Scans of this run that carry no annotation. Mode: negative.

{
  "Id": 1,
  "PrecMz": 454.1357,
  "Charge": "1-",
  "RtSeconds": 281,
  "mz_values": [125.8725, 126.8804, 141.8674, 155.8831, 157.8626, 168.8911, 381.1064, 454.1355],
  "intensity_values": [47, 15, 10, 5, 5, 8, 100, 5]
}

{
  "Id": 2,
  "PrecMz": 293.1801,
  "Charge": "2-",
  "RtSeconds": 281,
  "mz_values": [60.9283, 96.9591, 252.9896, 272.9963, 293.1798],
  "intensity_values": [1, 47, 2, 2, 100]
}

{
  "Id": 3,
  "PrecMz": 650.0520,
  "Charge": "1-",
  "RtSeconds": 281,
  "mz_values": [60.8957, 60.8990, 67.9556, 91.9951, 109.9697, 213.0145, 215.1185, 215.1447, 242.1925, 256.8767, 291.7077, 301.7072, 435.0221, 436.0270, 524.1283, 581.0553, 630.0452, 650.0501],
  "intensity_values": [5, 7, 4, 4, 4, 18, 44, 11, 4, 5, 4, 9, 8, 8, 4, 5, 4, 100]
}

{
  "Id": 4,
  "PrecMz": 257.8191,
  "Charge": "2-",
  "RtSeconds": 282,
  "mz_values": [219.8454, 221.8424, 257.8192],
  "intensity_values": [46, 100, 3]
}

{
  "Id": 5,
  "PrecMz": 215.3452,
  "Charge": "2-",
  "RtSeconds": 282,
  "mz_values": [60.1391, 80.9159, 116.9943, 122.3016, 122.8935, 125.8724, 126.8809, 128.9950, 153.1275, 157.8626, 159.0424, 166.9923, 167.0088, 170.8696, 174.9998, 175.0565, 182.8592, 194.9875, 195.0063, 197.1172, 219.0936, 220.1363],
  "intensity_values": [4, 4, 6, 4, 5, 100, 6, 9, 8, 30, 7, 15, 3, 4, 4, 4, 45, 33, 6, 5, 16, 4]
}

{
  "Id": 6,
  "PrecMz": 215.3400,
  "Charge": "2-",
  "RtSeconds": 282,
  "mz_values": [59.0124, 60.9281, 69.4286, 79.1057, 80.4259, 125.8725, 126.8801, 128.9951, 151.6929, 157.8629, 159.0413, 162.9701, 166.9921, 167.0081, 170.8698, 171.1024, 175.0014, 182.8590, 186.9988, 194.9869, 195.0062, 197.1182],
  "intensity_values": [3, 8, 3, 3, 3, 100, 7, 9, 3, 29, 5, 3, 19, 5, 4, 5, 3, 49, 3, 31, 10, 5]
}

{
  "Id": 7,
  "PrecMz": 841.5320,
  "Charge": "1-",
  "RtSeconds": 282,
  "mz_values": [59.0316, 60.9249, 62.9756, 283.2439, 301.7072, 327.2341, 361.4395, 513.2907, 667.2638, 702.3035, 709.8632, 841.5269],
  "intensity_values": [19, 52, 21, 40, 50, 73, 18, 33, 18, 38, 20, 100]
}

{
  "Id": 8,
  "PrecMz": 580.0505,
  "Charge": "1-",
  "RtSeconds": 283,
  "mz_values": [60.9286, 86.9149, 258.2051, 301.7048, 308.9865, 367.0349, 417.7835, 559.0330, 560.0466, 580.0500],
  "intensity_values": [2, 1, 1, 2, 1, 8, 1, 1, 2, 100]
}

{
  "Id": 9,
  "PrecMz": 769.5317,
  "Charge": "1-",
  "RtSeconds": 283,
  "mz_values": [96.9590, 126.1464, 131.1581, 255.2333, 426.2426, 513.2888, 553.7938, 769.5324],
  "intensity_values": [6, 2, 3, 100, 3, 9, 3, 58]
}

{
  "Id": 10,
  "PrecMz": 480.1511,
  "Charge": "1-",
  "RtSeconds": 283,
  "mz_values": [78.9578, 125.8724, 126.8803, 141.8673, 155.8835, 157.8624, 159.8783, 168.0429, 168.8914, 196.0371, 197.8938, 255.2333, 283.2646, 407.1221, 480.1522],
  "intensity_values": [7, 42, 19, 8, 6, 14, 3, 3, 8, 3, 2, 3, 44, 100, 4]
}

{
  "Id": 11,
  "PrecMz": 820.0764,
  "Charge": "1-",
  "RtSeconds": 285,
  "mz_values": [85.0247, 145.8217, 145.8657, 163.1100, 820.0775],
  "intensity_values": [15, 13, 14, 15, 100]
}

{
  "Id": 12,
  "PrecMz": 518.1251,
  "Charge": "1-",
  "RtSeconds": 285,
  "mz_values": [60.9326, 60.9357, 125.8725, 126.8798, 127.8699, 127.8791, 128.8773, 157.8805, 407.1213, 409.1195, 482.1471],
  "intensity_values": [8, 12, 30, 10, 45, 9, 18, 14, 51, 100, 13]
}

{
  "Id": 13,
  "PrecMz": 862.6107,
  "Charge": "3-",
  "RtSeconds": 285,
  "mz_values": [884.1228, 1153.6169],
  "intensity_values": [100, 93]
}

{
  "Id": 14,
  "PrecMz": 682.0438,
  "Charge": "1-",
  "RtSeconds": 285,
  "mz_values": [53.9240, 60.9244, 143.0109, 213.0145, 229.0097, 239.0113, 257.0202, 301.7025, 452.0433, 453.0337, 453.1061, 604.0807, 650.0554, 682.0391],
  "intensity_values": [4, 12, 20, 36, 8, 5, 5, 12, 5, 100, 6, 5, 9, 50]
}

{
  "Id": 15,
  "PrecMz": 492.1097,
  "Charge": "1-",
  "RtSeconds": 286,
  "mz_values": [125.8725, 127.8694, 128.8776, 160.8414, 162.8386, 164.8359, 220.8535, 381.1061, 383.1037, 456.1331],
  "intensity_values": [4, 6, 3, 4, 100, 6, 9, 8, 14, 8]
}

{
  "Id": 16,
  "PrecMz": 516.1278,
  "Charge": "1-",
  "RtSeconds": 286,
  "mz_values": [67.9704, 125.8725, 126.8802, 141.8672, 155.8834, 157.8624, 160.8422, 162.8384, 168.8913, 216.1501, 216.1756, 283.3357, 352.2194, 360.9473, 405.1276, 407.1226, 480.1521],
  "intensity_values": [3, 42, 13, 11, 9, 9, 3, 4, 6, 8, 18, 3, 3, 3, 3, 100, 15]
}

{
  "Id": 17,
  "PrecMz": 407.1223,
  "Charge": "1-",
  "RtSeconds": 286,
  "mz_values": [60.9315, 125.8725, 126.8803, 157.8625, 215.0113, 215.0375, 281.2505, 347.0025, 407.1220],
  "intensity_values": [1, 22, 56, 4, 3, 7, 2, 1, 100]
}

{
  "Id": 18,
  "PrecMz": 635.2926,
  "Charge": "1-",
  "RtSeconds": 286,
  "mz_values": [60.9295, 78.9581, 103.8551, 199.2533, 215.0099, 215.0362, 237.2738, 267.1149, 303.9289, 367.1692, 387.8596, 420.8416, 635.2922],
  "intensity_values": [6, 27, 2, 2, 31, 6, 2, 2, 2, 20, 2, 3, 100]
}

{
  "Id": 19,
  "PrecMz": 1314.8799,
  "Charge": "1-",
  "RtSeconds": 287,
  "mz_values": [277.1886, 277.2178, 348.2430, 432.7110, 455.1187, 513.2867, 791.5165],
  "intensity_values": [10, 100, 8, 8, 8, 16, 82]
}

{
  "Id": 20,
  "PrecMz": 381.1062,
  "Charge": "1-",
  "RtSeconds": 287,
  "mz_values": [96.9593, 125.8725, 126.8803, 154.0524, 157.8622, 240.0635, 255.2313, 320.9939, 340.9818, 360.9914, 381.1036],
  "intensity_values": [8, 18, 58, 2, 3, 2, 3, 1, 4, 2, 100]
}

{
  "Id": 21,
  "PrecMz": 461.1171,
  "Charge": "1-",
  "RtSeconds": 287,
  "mz_values": [89.0418, 162.8386, 218.9659, 218.9913, 223.0291, 264.9854, 281.0166, 282.9965, 299.0271, 339.0041, 355.0335, 357.0135, 371.0669, 400.9867, 420.9919, 440.9929, 445.0854, 461.1218],
  "intensity_values": [73, 2, 6, 4, 2, 4, 30, 8, 3, 19, 9, 3, 100, 3, 3, 10, 10, 7]
}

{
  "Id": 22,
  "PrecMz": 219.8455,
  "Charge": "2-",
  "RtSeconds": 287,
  "mz_values": [60.7979, 129.8667, 159.8934, 160.8416, 184.8760, 201.8354, 201.8795, 202.8865, 215.5617, 219.8455],
  "intensity_values": [1, 1, 1, 15, 1, 3, 1, 1, 3, 100]
}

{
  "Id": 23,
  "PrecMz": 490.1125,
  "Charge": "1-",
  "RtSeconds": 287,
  "mz_values": [125.8723, 126.8804, 160.8416, 162.8385, 180.9359, 373.1609, 381.1064, 417.1546, 455.1269],
  "intensity_values": [6, 3, 100, 16, 5, 7, 13, 3, 2]
}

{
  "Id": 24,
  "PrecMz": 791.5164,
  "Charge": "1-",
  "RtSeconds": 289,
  "mz_values": [96.9590, 262.0659, 272.2977, 277.2179, 513.2897, 632.8077, 791.5158],
  "intensity_values": [4, 3, 2, 79, 10, 3, 100]
}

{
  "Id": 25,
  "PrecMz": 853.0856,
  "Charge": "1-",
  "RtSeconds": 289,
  "mz_values": [60.9311, 213.0147, 215.0338, 215.0590, 404.0341, 408.4707, 853.0900],
  "intensity_values": [20, 11, 100, 12, 7, 7, 77]
}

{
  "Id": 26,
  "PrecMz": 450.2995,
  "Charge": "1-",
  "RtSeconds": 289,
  "mz_values": [78.9580, 107.0243, 120.8967, 120.9783, 125.8729, 126.8811, 140.0112, 157.8618, 196.0378, 215.8020, 215.8280, 253.2543, 299.7212, 340.8690, 405.1071, 411.0039, 430.0040, 431.0148, 450.2993],
  "intensity_values": [89, 6, 5, 4, 15, 5, 53, 5, 79, 37, 17, 54, 5, 5, 7, 6, 6, 14, 100]
}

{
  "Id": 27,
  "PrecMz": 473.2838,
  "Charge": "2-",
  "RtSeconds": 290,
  "mz_values": [60.9272, 60.9303, 91.6556, 160.8424, 160.8928, 176.8361, 205.1599, 216.9204, 228.5144, 234.9286, 301.7084, 433.0030, 473.2833],
  "intensity_values": [3, 2, 1, 3, 6, 1, 6, 3, 1, 2, 3, 2, 100]
}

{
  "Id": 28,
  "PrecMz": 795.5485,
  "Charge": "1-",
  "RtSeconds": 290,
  "mz_values": [96.9589, 215.8906, 277.2184, 281.2489, 301.7061, 513.2897, 623.1953, 668.7064, 692.9045, 795.5462],
  "intensity_values": [5, 26, 3, 100, 4, 9, 3, 3, 3, 47]
}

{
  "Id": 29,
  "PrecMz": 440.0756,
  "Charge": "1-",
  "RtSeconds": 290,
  "mz_values": [160.8416, 215.8953, 405.1071, 440.0752],
  "intensity_values": [100, 3, 3, 30]
}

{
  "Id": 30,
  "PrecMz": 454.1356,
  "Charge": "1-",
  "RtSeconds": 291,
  "mz_values": [99.9248, 117.9352, 125.8725, 126.8803, 141.8671, 155.8832, 157.8625, 168.8913, 381.1064, 454.1360],
  "intensity_values": [4, 2, 46, 19, 3, 5, 12, 7, 100, 3]
}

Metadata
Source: Danio rerio
Instrument: Thermo Q Exactive HF-X Orbitrap
Sample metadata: method: reversed phase C18, positive/negative switching, lipidomics; genotype: wild type; time: 4 weeks; material: muscle; chromatography: Reversed phase; ACQUITY UPLC BEH C18 (100 x 2.1mm,1.7um)
Project: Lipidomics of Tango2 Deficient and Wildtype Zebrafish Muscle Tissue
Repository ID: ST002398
